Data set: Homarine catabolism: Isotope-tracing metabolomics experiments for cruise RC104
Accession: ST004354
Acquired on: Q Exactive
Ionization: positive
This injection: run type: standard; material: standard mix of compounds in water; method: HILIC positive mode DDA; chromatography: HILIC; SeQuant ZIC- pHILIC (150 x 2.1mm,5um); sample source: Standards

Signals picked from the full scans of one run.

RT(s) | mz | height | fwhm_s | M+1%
411 | 259.1318 | 1.3e4 | 26 | -
411 | 71.0691 | 1.0e4 | 38 | -
411 | 111.0392 | 8.0e3 | 16 | -
413 | 78.9563 | 2.5e4 | 78 | -
413 | 148.9933 | 2.1e4 | 76 | -
413 | 138.0661 | 1.2e4 | 56 | -
413 | 109.0763 | 1.2e4 | 48 | -
413 | 196.9836 | 1.1e4 | 21 | -
413 | 120.0194 | 9.5e3 | 19 | -
413 | 156.1383 | 9.3e3 | 13 | -
413 | 162.9069 | 8.9e3 | 51 | -
413 | 229.1990 | 8.3e3 | 55 | -
413 | 166.0862 | 7.5e3 | 29 | -
414 | 439.1009 | 2.6e4 | 29 | -
414 | 202.9916 | 2.3e4 | 21 | -
414 | 160.0245 | 1.5e4 | 14 | -
414 | 241.0680 | 1.3e4 | 25 | -
414 | 244.0051 | 1.1e4 | 22 | -
414 | 106.9718 | 1.1e4 | 29 | -
414 | 131.0428 | 1.1e4 | 21 | -
414 | 268.1540 | 8.4e3 | 22 | -
414 | 98.0605 | 6.3e3 | 20 | -
415 | 178.0722 | 2.6e4 | 19 | -
415 | 137.0752 | 1.9e4 | 26 | -
415 | 232.9630 | 1.2e4 | 30 | -
415 | 180.1090 | 9.7e3 | 39 | -
415 | 118.1228 | 9.2e3 | 13 | -
415 | 228.2320 | 8.8e3 | 14 | -
415 | 87.0558 | 8.8e3 | 45 | -
415 | 298.9084 | 8.1e3 | 17 | -
415 | 137.0205 | 7.8e3 | 13 | -
415 | 90.1112 | 6.2e3 | 9 | -
415 | 218.9653 | 6.0e3 | 9 | -
416 | 396.3946 | 2.4e4 | 8 | -
416 | 352.2590 | 2.1e4 | 12 | -
416 | 193.1335 | 1.9e4 | 12 | -
416 | 288.2893 | 1.9e4 | 8 | -
416 | 168.0253 | 1.8e4 | 38 | -
416 | 197.1284 | 1.7e4 | 22 | -
416 | 157.1699 | 1.5e4 | 15 | -
416 | 225.0293 | 1.5e4 | 35 | -
416 | 143.1543 | 1.4e4 | 22 | -
416 | 330.2635 | 1.4e4 | 41 | -
416 | 203.9555 | 1.4e4 | 48 | -
416 | 313.1754 | 1.4e4 | 45 | -
416 | 99.0920 | 1.3e4 | 58 | -
416 | 399.3946 | 1.3e4 | 8 | -
416 | 312.2293 | 1.3e4 | 49 | -
416 | 259.1691 | 1.3e4 | 21 | -
416 | 354.3361 | 1.2e4 | 14 | -
416 | 95.0860 | 1.1e4 | 40 | -
416 | 239.0000 | 1.1e4 | 26 | -
416 | 156.1018 | 9.7e3 | 25 | -
416 | 181.1698 | 8.8e3 | 25 | -
416 | 245.1494 | 8.3e3 | 12 | -
416 | 96.0641 | 7.9e3 | 10 | -
416 | 258.2789 | 7.5e3 | 15 | -
416 | 136.0380 | 6.4e3 | 12 | -
417 | 117.0660 | 1.5e4 | 39 | -
417 | 400.8871 | 1.4e4 | 20 | -
417 | 278.2022 | 7.3e3 | 28 | -
419 | 176.0050 | 1.0e4 | 13 | -
419 | 240.0340 | 1.0e4 | 25 | -
419 | 176.9997 | 1.0e4 | 22 | -
419 | 304.2842 | 9.0e3 | 26 | -
419 | 232.9368 | 8.0e3 | 26 | -
419 | 240.1705 | 7.5e3 | 25 | -
420 | 122.0255 | 1.2e4 | 9 | -
420 | 311.0398 | 1.2e4 | 17 | -
420 | 123.1027 | 1.1e4 | 13 | -
420 | 129.1387 | 8.0e3 | 13 | -
420 | 111.0391 | 6.9e3 | 11 | -
420 | 139.0865 | 6.8e3 | 14 | -
420 | 493.3265 | 6.6e3 | 24 | -
420 | 163.0752 | 6.0e3 | 11 | -
422 | 210.1348 | 1.6e4 | 31 | -
422 | 273.0840 | 1.3e4 | 18 | -
422 | 236.0731 | 1.2e4 | 10 | -
422 | 151.0964 | 1.2e4 | 17 | -
422 | 136.8963 | 1.2e4 | 10 | -
422 | 160.0617 | 1.0e4 | 18 | -
422 | 137.1949 | 8.5e3 | 6 | -
422 | 340.0285 | 7.0e3 | 11 | -
423 | 114.0664 | 9.2e3 | 29 | -
423 | 93.0344 | 9.1e3 | 58 | -
423 | 111.0668 | 9.0e3 | 35 | -
423 | 247.9065 | 8.7e3 | 13 | -
423 | 219.0473 | 6.8e3 | 38 | -
423 | 193.0947 | 5.8e3 | 16 | -
424 | 104.1074 | 1.4e4 | 26 | -
424 | 206.0250 | 1.3e4 | 32 | -
424 | 99.0557 | 1.0e4 | 34 | -
424 | 188.0269 | 8.5e3 | 24 | -
424 | 148.0344 | 7.9e3 | 20 | -
424 | 101.0794 | 7.8e3 | 7 | -
424 | 258.2790 | 6.2e3 | 10 | -
424 | 242.1579 | 6.2e3 | 10 | -
425 | 137.1309 | 2.5e4 | 29 | -
425 | 162.9289 | 1.9e4 | 44 | -
425 | 202.9215 | 1.8e4 | 42 | -
425 | 168.9459 | 1.7e4 | 33 | -
425 | 137.0760 | 1.4e4 | 19 | -
425 | 137.0167 | 1.2e4 | 13 | -
425 | 213.0937 | 8.5e3 | 17 | -
427 | 231.9289 | 1.4e4 | 50 | -
427 | 226.9364 | 1.3e4 | 40 | -
427 | 94.5472 | 1.3e4 | 19 | -
427 | 226.2106 | 9.0e3 | 42 | -
427 | 253.9234 | 7.2e3 | 12 | -
427 | 218.8953 | 7.0e3 | 13 | -
428 | 147.9836 | 1.0e4 | 18 | -
428 | 199.1692 | 9.0e3 | 13 | -
428 | 93.0218 | 8.7e3 | 20 | -
428 | 222.1123 | 6.7e3 | 17 | -
429 | 341.0361 | 8.9e3 | 14 | -
429 | 117.1388 | 6.9e3 | 8 | -
429 | 268.8931 | 6.8e3 | 15 | -
429 | 188.9415 | 6.7e3 | 34 | -
429 | 117.1136 | 6.3e3 | 12 | -
431 | 154.0862 | 1.1e4 | 50 | -
431 | 174.1853 | 6.7e3 | 17 | -
431 | 73.5324 | 6.5e3 | 8 | -
431 | 88.0220 | 5.7e3 | 16 | -
432 | 196.0803 | 9.0e3 | 53 | -
432 | 184.8888 | 8.4e3 | 37 | -
432 | 296.0511 | 6.6e3 | 19 | -
433 | 146.9255 | 8.7e3 | 11 | -
433 | 140.1068 | 7.0e3 | 13 | -
433 | 157.0284 | 7.0e3 | 11 | -
433 | 128.0818 | 6.6e3 | 11 | -
433 | 126.1026 | 6.1e3 | 11 | -
435 | 213.0940 | 1.2e4 | 21 | -
435 | 521.3582 | 9.1e3 | 20 | -
435 | 304.2479 | 8.2e3 | 36 | -
435 | 172.1807 | 6.8e3 | 10 | -
435 | 352.2591 | 6.6e3 | 11 | -
436 | 292.9080 | 7.4e3 | 17 | -
436 | 132.0557 | 6.6e3 | 12 | -
436 | 184.9199 | 6.3e3 | 13 | -
436 | 262.1435 | 5.8e3 | 11 | -
437 | 270.0708 | 1.3e4 | 17 | -
437 | 318.1119 | 1.1e4 | 28 | -
437 | 228.2321 | 8.5e3 | 18 | -
437 | 190.2107 | 8.0e3 | 9 | -
437 | 270.1481 | 7.2e3 | 14 | -
437 | 128.1070 | 5.7e3 | 9 | -
439 | 227.1540 | 6.5e3 | 13 | -
439 | 151.0865 | 6.5e3 | 12 | -
439 | 216.0662 | 6.1e3 | 9 | -
440 | 129.1023 | 1.1e4 | 18 | -
440 | 76.0872 | 9.2e3 | 16 | -
440 | 122.9699 | 7.7e3 | 22 | -
440 | 155.9818 | 6.1e3 | 12 | -
440 | 340.0284 | 6.1e3 | 9 | -
440 | 121.9732 | 6.0e3 | 12 | -
441 | 248.0889 | 2.1e4 | 19 | -
441 | 112.0283 | 2.0e4 | 9 | -
441 | 112.0708 | 1.3e4 | 15 | -
441 | 143.0814 | 7.8e3 | 38 | -
441 | 163.0753 | 6.8e3 | 10 | -
441 | 116.0021 | 6.6e3 | 22 | -
441 | 108.0685 | 6.6e3 | 31 | -
442 | 124.0040 | 9.0e3 | 30 | -
442 | 116.0708 | 8.7e3 | 44 | -
442 | 233.1395 | 8.4e3 | 20 | -
442 | 231.0975 | 7.1e3 | 17 | -
444 | 112.3576 | 2.5e4 | 7 | -
444 | 202.2165 | 7.4e3 | 7 | -
445 | 215.0889 | 1.8e4 | 40 | -
445 | 98.0798 | 6.2e3 | 49 | -
446 | 171.9882 | 1.1e4 | 10 | -
446 | 296.0453 | 9.0e3 | 20 | -
446 | 344.2986 | 8.3e3 | 17 | -
446 | 396.0053 | 7.1e3 | 15 | -
446 | 251.2227 | 6.6e3 | 13 | -
448 | 112.0727 | 2.5e4 | 18 | -
448 | 117.1025 | 1.1e4 | 31 | -
448 | 219.0100 | 1.1e4 | 10 | -
448 | 213.1466 | 8.1e3 | 39 | -
449 | 175.0590 | 2.2e4 | 15 | -
449 | 215.0388 | 2.1e4 | 11 | -
449 | 200.1215 | 1.9e4 | 20 | -
449 | 112.0671 | 1.6e4 | 15 | -
449 | 135.0665 | 1.6e4 | 19 | -
449 | 136.0505 | 1.6e4 | 20 | -
449 | 274.0567 | 1.4e4 | 78 | -
449 | 98.0605 | 9.5e3 | 22 | -
450 | 158.1175 | 2.3e4 | 24 | -
450 | 214.0048 | 1.3e4 | 20 | -
450 | 97.0845 | 7.0e3 | 15 | -
450 | 262.1435 | 6.8e3 | 10 | -
450 | 101.0350 | 5.9e3 | 7 | -
451 | 153.0770 | 1.9e4 | 15 | -
451 | 108.0559 | 1.7e4 | 19 | -
451 | 323.1380 | 1.1e4 | 18 | -
451 | 304.2844 | 1.1e4 | 11 | -
451 | 222.1124 | 9.7e3 | 20 | -
451 | 199.1692 | 8.2e3 | 22 | -
451 | 271.2490 | 8.2e3 | 18 | -
451 | 240.1703 | 7.8e3 | 9 | -
452 | 176.0657 | 2.4e4 | 13 | -
452 | 216.0729 | 2.0e4 | 21 | -
452 | 177.9963 | 1.1e4 | 17 | -
452 | 143.0108 | 1.0e4 | 24 | -
452 | 345.1199 | 7.8e3 | 15 | -
454 | 200.1505 | 2.3e4 | 24 | -
454 | 459.0007 | 1.7e4 | 16 | -
454 | 143.1543 | 1.5e4 | 21 | -
454 | 231.0164 | 1.3e4 | 14 | -
454 | 168.0688 | 9.9e3 | 53 | -
454 | 252.1017 | 9.3e3 | 20 | -
454 | 150.0266 | 7.4e3 | 8 | -
454 | 385.3613 | 7.1e3 | 7 | -
454 | 172.1525 | 6.5e3 | 7 | -
455 | 234.0561 | 2.1e4 | 22 | -
455 | 216.0582 | 1.5e4 | 23 | -
455 | 215.1138 | 1.4e4 | 22 | -
455 | 251.0677 | 1.3e4 | 18 | -
455 | 158.0812 | 1.0e4 | 47 | -
455 | 261.1206 | 1.0e4 | 15 | -
455 | 146.0446 | 8.9e3 | 10 | -
455 | 237.1093 | 8.8e3 | 15 | -
456 | 277.1506 | 2.4e4 | 19 | -
456 | 441.1027 | 2.1e4 | 22 | -
456 | 112.0871 | 1.5e4 | 106 | -
456 | 111.0394 | 1.4e4 | 38 | -
456 | 166.0709 | 1.3e4 | 12 | -
456 | 95.0860 | 1.1e4 | 30 | -
456 | 392.2872 | 9.6e3 | 48 | -
456 | 158.1117 | 9.0e3 | 18 | -
456 | 485.0668 | 7.2e3 | 14 | -
458 | 193.1546 | 2.3e4 | 14 | -
458 | 112.0299 | 1.3e4 | 13 | -
458 | 213.0941 | 1.2e4 | 20 | -
458 | 124.0382 | 9.7e3 | 9 | -
458 | 135.1016 | 8.5e3 | 12 | -
458 | 146.0811 | 7.7e3 | 15 | -
459 | 313.1755 | 1.1e4 | 8 | -
459 | 206.0250 | 9.2e3 | 27 | -
460 | 147.9836 | 8.3e3 | 17 | -
460 | 93.0343 | 7.7e3 | 11 | -
460 | 137.1073 | 6.7e3 | 8 | -
461 | 389.9971 | 1.7e4 | 17 | -
461 | 213.0943 | 1.0e4 | 15 | -
461 | 83.1006 | 9.5e3 | 18 | -
463 | 112.0744 | 1.5e4 | 12 | -
463 | 186.1852 | 8.8e3 | 25 | -
463 | 220.1694 | 8.2e3 | 16 | -
464 | 94.5471 | 2.4e4 | 6 | -
464 | 375.1170 | 1.6e4 | 13 | -
464 | 396.0053 | 1.4e4 | 17 | -
464 | 563.1290 | 9.5e3 | 14 | -
464 | 491.0856 | 9.0e3 | 9 | -
465 | 118.1085 | 2.2e4 | 19 | -
465 | 221.0382 | 1.6e4 | 24 | -
465 | 98.0717 | 1.5e4 | 214 | -
465 | 216.0962 | 1.5e4 | 37 | -
465 | 681.0936 | 1.4e4 | 13 | -
465 | 521.3579 | 1.4e4 | 21 | -
465 | 428.2751 | 1.3e4 | 20 | -
465 | 127.0867 | 1.2e4 | 32 | -
465 | 371.3262 | 1.2e4 | 16 | -
467 | 659.1118 | 2.6e4 | 10 | -
467 | 393.0678 | 2.6e4 | 28 | -
467 | 433.0478 | 2.4e4 | 18 | -
467 | 142.0535 | 2.0e4 | 14 | -
467 | 215.0886 | 1.9e4 | 35 | -
467 | 149.0134 | 1.8e4 | 41 | -
467 | 117.0660 | 1.4e4 | 18 | -
467 | 449.0245 | 1.2e4 | 4 | -
467 | 408.0365 | 9.2e3 | 14 | -
467 | 304.2479 | 8.8e3 | 18 | -
468 | 211.1077 | 2.3e4 | 84 | -
468 | 434.0819 | 2.2e4 | 19 | -
468 | 95.0495 | 1.9e4 | 23 | -
468 | 405.1611 | 1.8e4 | 22 | -
468 | 415.0496 | 1.6e4 | 23 | -
468 | 118.1006 | 1.5e4 | 9 | -
468 | 401.1288 | 1.4e4 | 18 | -
468 | 96.9577 | 1.3e4 | 37 | -
468 | 220.0041 | 1.2e4 | 14 | -
468 | 142.1226 | 1.2e4 | 66 | -
468 | 708.5104 | 9.5e3 | 21 | -
469 | 185.0771 | 1.6e4 | 16 | -
469 | 129.1022 | 1.1e4 | 18 | -
469 | 121.0939 | 9.5e3 | 6 | -
471 | 84.0578 | 2.3e4 | 10 | -
471 | 177.1426 | 1.7e4 | 22 | -
471 | 117.9951 | 1.5e4 | 23 | -
471 | 541.1474 | 1.4e4 | 18 | -
471 | 115.0949 | 1.2e4 | 39 | -
472 | 112.0760 | 1.6e4 | 44 | -
472 | 118.1225 | 1.3e4 | 42 | -
472 | 141.1134 | 1.2e4 | 66 | -
472 | 178.0826 | 1.1e4 | 11 | -
472 | 193.1335 | 9.2e3 | 17 | -
472 | 271.2489 | 8.9e3 | 13 | -
472 | 144.1018 | 8.4e3 | 9 | -
472 | 195.1213 | 7.3e3 | 18 | -
473 | 88.1126 | 1.6e4 | 38 | -
473 | 222.0722 | 1.5e4 | 13 | -
473 | 242.2225 | 1.4e4 | 20 | -
473 | 165.0639 | 1.2e4 | 26 | -
473 | 215.2229 | 9.4e3 | 55 | -
473 | 312.2293 | 9.3e3 | 27 | -
474 | 112.0620 | 1.8e4 | 22 | -
474 | 102.0553 | 1.5e4 | 11 | -
474 | 182.0318 | 1.2e4 | 11 | -
474 | 216.0945 | 1.1e4 | 25 | -
474 | 226.1800 | 1.0e4 | 19 | -
474 | 223.0965 | 1.0e4 | 9 | -
475 | 143.0395 | 2.0e4 | 18 | -
475 | 235.1651 | 1.4e4 | 7 | -
475 | 141.0658 | 1.2e4 | 40 | -
475 | 228.2321 | 8.9e3 | 10 | -
477 | 164.9813 | 2.1e4 | 49 | -
477 | 307.0630 | 2.1e4 | 28 | -
477 | 166.0498 | 2.0e4 | 64 | -
477 | 152.1547 | 1.5e4 | 25 | -
478 | 151.9579 | 2.4e4 | 18 | -
478 | 222.1124 | 1.2e4 | 7 | -
478 | 375.0636 | 1.1e4 | 21 | -
480 | 331.1121 | 1.9e4 | 14 | -
480 | 154.0634 | 1.5e4 | 24 | -
480 | 152.1562 | 1.4e4 | 13 | -
480 | 153.0507 | 1.4e4 | 48 | -
480 | 235.0801 | 9.2e3 | 12 | -
480 | 163.0754 | 7.3e3 | 34 | -
481 | 535.2004 | 2.5e4 | 13 | -
481 | 100.0397 | 2.4e4 | 65 | -
481 | 117.0549 | 1.7e4 | 12 | -
481 | 371.0922 | 1.3e4 | 25 | -
481 | 213.0942 | 1.2e4 | 20 | -
481 | 152.0216 | 1.0e4 | 15 | -
481 | 160.1808 | 9.5e3 | 19 | -
482 | 165.0508 | 2.1e4 | 27 | -
482 | 230.0119 | 1.3e4 | 10 | -
482 | 148.0393 | 1.1e4 | 71 | -
482 | 262.0119 | 8.9e3 | 37 | -
482 | 84.0119 | 8.3e3 | 9 | -
484 | 183.0625 | 2.1e4 | 13 | -
484 | 308.0578 | 1.7e4 | 17 | -
484 | 125.0427 | 1.5e4 | 23 | -
484 | 215.0888 | 1.4e4 | 12 | -
484 | 187.0246 | 1.4e4 | 28 | -
484 | 109.0512 | 1.2e4 | 19 | -
484 | 341.1929 | 1.2e4 | 13 | -
484 | 172.0637 | 9.5e3 | 13 | -
484 | 356.1223 | 8.2e3 | 17 | -
484 | 442.0863 | 8.2e3 | 16 | -
484 | 356.0108 | 8.1e3 | 16 | -
484 | 296.0455 | 6.8e3 | 10 | -
485 | 194.0457 | 2.5e4 | 17 | -
485 | 583.1968 | 1.6e4 | 16 | -
485 | 397.1814 | 1.3e4 | 34 | -
485 | 434.1129 | 1.2e4 | 10 | -
485 | 336.3258 | 1.1e4 | 13 | -
485 | 283.0697 | 9.1e3 | 6 | -
485 | 398.1473 | 8.9e3 | 12 | -
485 | 297.1701 | 8.3e3 | 7 | -
485 | 154.0862 | 8.1e3 | 48 | -
485 | 256.1039 | 7.6e3 | 9 | -
485 | 239.1422 | 7.4e3 | 13 | -
485 | 97.0845 | 7.3e3 | 11 | -
486 | 412.1309 | 1.8e4 | 14 | -
486 | 134.0461 | 1.7e4 | 12 | -
486 | 151.5734 | 1.6e4 | 19 | -
486 | 187.0619 | 1.6e4 | 29 | -
486 | 226.0534 | 1.5e4 | 15 | -
486 | 152.5421 | 1.5e4 | 14 | -
486 | 224.1644 | 1.4e4 | 10 | -
486 | 192.1747 | 1.2e4 | 54 | -
486 | 204.0717 | 1.2e4 | 20 | -
486 | 128.0455 | 1.1e4 | 19 | -
486 | 243.0650 | 1.1e4 | 19 | -
486 | 243.1120 | 1.1e4 | 10 | -
486 | 267.0674 | 1.0e4 | 11 | -
486 | 229.0850 | 9.0e3 | 13 | -
486 | 118.1228 | 8.9e3 | 78 | -
486 | 266.9732 | 7.0e3 | 9 | -
486 | 63.0641 | 6.6e3 | 14 | -
487 | 202.0386 | 2.1e4 | 24 | -
487 | 148.9880 | 1.8e4 | 8 | -
487 | 464.0807 | 1.3e4 | 16 | -
487 | 168.0688 | 9.9e3 | 95 | -
487 | 244.1906 | 8.6e3 | 10 | -
487 | 98.0798 | 7.9e3 | 37 | -
487 | 151.0116 | 7.8e3 | 12 | -
487 | 167.0494 | 6.6e3 | 12 | -
489 | 206.1023 | 2.0e4 | 20 | -
489 | 269.0879 | 1.9e4 | 19 | -
489 | 201.0046 | 1.9e4 | 17 | -
489 | 208.1696 | 1.3e4 | 111 | -
489 | 217.1216 | 1.2e4 | 14 | -
489 | 201.0010 | 1.2e4 | 17 | -
489 | 290.9785 | 1.1e4 | 19 | -
489 | 109.0764 | 1.0e4 | 47 | -
489 | 255.9472 | 1.0e4 | 9 | -
489 | 190.2107 | 9.4e3 | 11 | -
489 | 158.0812 | 8.1e3 | 68 | -
